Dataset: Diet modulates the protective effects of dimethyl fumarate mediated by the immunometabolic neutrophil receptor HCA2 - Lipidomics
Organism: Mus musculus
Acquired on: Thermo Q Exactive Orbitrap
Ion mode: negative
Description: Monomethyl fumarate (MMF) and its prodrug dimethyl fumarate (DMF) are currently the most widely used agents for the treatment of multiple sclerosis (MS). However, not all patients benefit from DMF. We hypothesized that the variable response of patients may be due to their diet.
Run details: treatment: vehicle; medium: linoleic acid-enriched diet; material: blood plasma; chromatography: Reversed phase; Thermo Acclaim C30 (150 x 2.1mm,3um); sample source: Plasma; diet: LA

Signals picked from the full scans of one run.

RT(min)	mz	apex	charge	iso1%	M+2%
4.85	929.582	9.6e4	1	58	-
4.85	1006.376	9.5e4	1	35	-
4.85	311.296	9.0e4	-	-	-
4.85	799.450	8.9e4	1	42	-
4.85	449.365	7.0e4	-	-	-
4.85	868.346	6.6e4	1	39	-
4.85	935.425	6.4e4	1	39	-
4.85	1074.364	5.4e4	1	48	-
4.85	690.399	5.4e4	-	-	-
4.85	729.181	4.9e4	1	70	-
4.85	393.263	4.8e4	-	-	-
4.85	1003.414	4.3e4	-	-	-
4.87	734.425	2.2e5	1	37	10
4.87	1233.697	1.6e5	1	78	25
4.87	701.528	1.5e5	1	54	-
4.87	802.413	1.5e5	1	36	-
4.87	870.401	1.2e5	1	39	-
4.87	938.388	8.6e4	1	52	-
4.87	867.437	7.4e4	1	41	-
4.87	1041.635	5.9e4	-	-	-
4.87	1187.694	5.2e4	1	63	-
4.87	1142.352	4.1e4	-	-	-
4.87	735.509	4.0e4	-	-	-
4.91	1460.777	8.5e4	-	-	-
4.91	676.467	4.3e4	-	-	-
4.93	689.489	5.6e5	1	38	-
4.93	629.468	3.7e5	1	32	-
4.93	958.572	1.7e5	-	-	-
4.96	1382.704	3.3e5	1	67	-
4.96	603.391	1.3e5	-	-	-
4.99	578.321	5.3e5	-	-	-
4.99	713.294	2.5e5	-	-	-
4.99	447.347	1.7e5	-	-	-
4.99	734.505	1.3e5	-	-	-
4.99	659.238	1.2e5	-	-	-
4.99	475.379	1.1e5	-	-	-
4.99	588.404	7.6e4	-	-	-
5.02	465.277	8.2e5	-	-	-
5.02	1930.177	7.5e5	-	-	-
5.02	832.289	5.0e5	1	51	-
5.02	465.332	4.3e5	-	-	-
5.02	1320.581	3.7e5	1	55	-
5.02	465.260	3.4e5	-	-	-
5.02	1133.599	2.3e5	1	78	-
5.02	1079.544	2.2e5	-	-	-
5.02	315.041	2.0e5	-	-	-
5.02	341.999	1.7e5	-	-	-
5.02	781.282	1.7e5	-	-	-
5.02	1299.603	1.6e5	-	-	-
5.02	465.033	1.3e5	-	-	-
5.02	751.271	1.2e5	-	-	-
5.06	1419.909	9.9e5	-	-	-
5.06	1509.878	9.2e5	1	88	51
5.06	1157.560	8.6e5	1	63	34
5.06	523.263	5.7e5	1	41	40
5.06	491.320	5.4e5	1	23	-
5.06	1577.864	5.2e5	1	93	70
5.06	425.364	4.4e5	1	39	-
5.06	595.263	3.7e5	1	36	-
5.06	645.306	2.9e5	-	-	-
5.06	1011.557	2.4e5	1	67	41
5.06	1293.534	2.4e5	1	88	-
5.06	1647.855	2.3e5	-	-	-
5.06	1038.574	2.2e5	-	-	-
5.06	900.276	1.9e5	1	58	-
5.06	1106.560	1.5e5	-	-	-
5.06	615.295	1.5e5	-	-	-
5.06	465.572	1.4e5	-	-	-
5.06	1361.523	1.2e5	-	-	-
5.06	1174.546	1.2e5	-	-	-
5.06	849.269	1.2e5	-	-	-
5.06	407.353	1.1e5	-	-	-
5.06	611.235	1.1e5	-	-	-
5.06	731.237	9.6e4	-	-	-
5.06	487.379	8.2e4	-	-	-
5.09	737.255	7.7e5	1	32	-
5.09	1231.680	4.4e5	1	60	-
5.09	805.243	4.2e5	1	28	-
5.09	1225.548	3.6e5	1	99	-
5.09	591.250	1.8e5	-	-	-
5.09	750.498	1.7e5	-	-	-
5.09	663.250	1.6e5	-	-	-
5.09	941.219	1.5e5	-	-	-
5.09	727.226	1.3e5	-	-	-
5.09	799.226	1.3e5	-	-	-
5.09	1186.679	1.2e5	-	-	-
5.09	968.265	1.1e5	-	-	-
5.09	781.469	1.1e5	-	-	-
5.09	660.242	1.1e5	-	-	-
5.09	819.258	7.6e4	-	-	-
5.09	754.243	7.1e4	-	-	-
5.13	778.531	8.6e5	1	56	13
5.13	873.230	2.3e5	1	32	-
5.18	821.506	7.3e4	-	-	-
5.21	617.467	2.3e5	1	40	-
5.21	605.467	1.8e5	1	39	-
5.21	665.489	1.8e5	1	47	-
5.21	725.427	5.4e4	-	-	-
5.21	1522.810	3.9e4	1	89	-
5.23	978.597	3.0e5	1	74	24
